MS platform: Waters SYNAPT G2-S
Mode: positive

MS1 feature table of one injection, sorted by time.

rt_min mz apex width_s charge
9.52 664.517 6.3e2 20 -
9.52 449.199 5.3e2 37 -
9.52 388.851 3.5e2 113 -
9.52 135.092 3.5e2 141 -
9.52 300.788 3.4e2 70 -
9.52 346.789 2.9e2 68 -
9.60 201.074 1.4e3 237 -
9.60 427.302 1.1e3 52 -
9.60 114.067 8.9e2 149 -
9.60 220.112 8.5e2 48 -
9.60 398.241 4.9e2 85 -
9.60 284.816 4.8e2 44 -
9.60 415.277 4.7e2 37 -
9.60 459.307 4.1e2 25 -
9.60 128.954 3.7e2 152 -
9.60 376.217 3.6e2 40 -
9.60 771.612 2.8e2 41 -
9.60 592.814 2.4e2 65 -
9.66 343.131 1.4e3 35 -
9.66 216.837 1.2e3 96 -
9.66 185.115 9.6e2 81 -
9.66 302.078 5.1e2 68 -
9.66 157.084 5.0e2 41 -
9.66 136.088 4.9e2 118 -
9.66 719.543 4.7e2 37 -
9.66 185.890 4.6e2 52 -
9.66 114.092 4.4e2 110 -
9.66 712.231 4.4e2 20 -
9.66 379.114 4.3e2 17 -
9.66 447.101 3.0e2 17 -
9.66 103.076 2.4e2 53 -
9.74 369.261 1.2e3 25 -
9.74 481.315 1.0e3 21 -
9.74 413.290 8.6e2 24 -
9.74 207.111 7.5e2 233 -
9.74 333.276 5.1e2 21 -
9.74 258.821 4.9e2 88 -
9.74 359.104 4.7e2 52 -
9.74 259.115 4.6e2 32 -
9.74 229.107 2.8e2 25 -
9.74 676.775 2.7e2 89 -
9.80 230.248 1.1e3 216 -
9.80 224.030 7.6e2 149 -
9.80 719.529 4.1e2 68 -
9.80 611.181 3.7e2 61 -
9.80 373.222 3.6e2 25 -
9.80 284.331 3.5e2 28 -
9.80 577.245 3.2e2 20 -
9.88 199.181 1.3e3 137 -
9.88 252.876 9.3e2 129 -
9.88 284.821 8.8e2 20 -
9.88 218.108 7.1e2 149 -
9.88 609.361 6.7e2 28 -
9.88 318.124 5.4e2 72 -
9.88 251.126 4.7e2 43 -
9.88 139.087 4.4e2 68 -
9.88 133.077 4.1e2 40 -
9.88 533.220 3.7e2 65 -
9.88 152.023 3.6e2 37 -
9.88 621.271 3.4e2 28 -
9.88 344.135 3.3e2 20 -
9.88 744.759 3.2e2 28 -
9.88 274.098 2.6e2 41 -
9.94 331.209 8.7e2 241 -
9.94 352.801 4.4e2 41 -
9.94 221.116 3.5e2 101 -
9.94 194.130 3.3e2 71 -
9.94 182.895 2.3e2 33 -
9.94 203.129 1.8e2 23 -
10.00 360.244 1.3e3 149 -
10.00 320.864 7.4e2 81 -
10.00 234.892 3.0e2 20 -
10.00 631.115 2.9e2 28 -
10.00 152.082 2.7e2 15 -
10.00 338.108 2.4e2 28 -
10.08 336.838 8.6e2 101 -
10.08 148.113 6.9e2 273 -
10.08 702.861 5.5e2 128 -
10.08 472.813 4.3e2 116 -
10.08 313.165 4.1e2 45 -
10.08 845.690 3.8e2 35 -
10.08 247.168 3.6e2 32 -
10.08 180.114 3.6e2 50 -
10.08 624.758 3.2e2 28 -
10.08 299.109 2.8e2 28 -
10.08 164.108 2.6e2 40 -
10.13 465.319 1.4e3 12 -
10.13 377.210 1.3e3 16 -
10.13 233.078 1.2e3 108 -
10.13 236.168 1.1e3 60 -
10.13 385.234 1.1e3 16 -
10.13 174.128 1.0e3 185 -
10.13 250.179 6.4e2 68 -
10.13 787.586 5.8e2 40 -
10.13 317.137 5.1e2 36 -
10.13 262.114 4.8e2 68 -
10.13 745.595 4.7e2 40 -
10.13 277.177 4.6e2 25 -
10.13 313.162 4.5e2 63 -
10.13 167.118 4.0e2 80 -
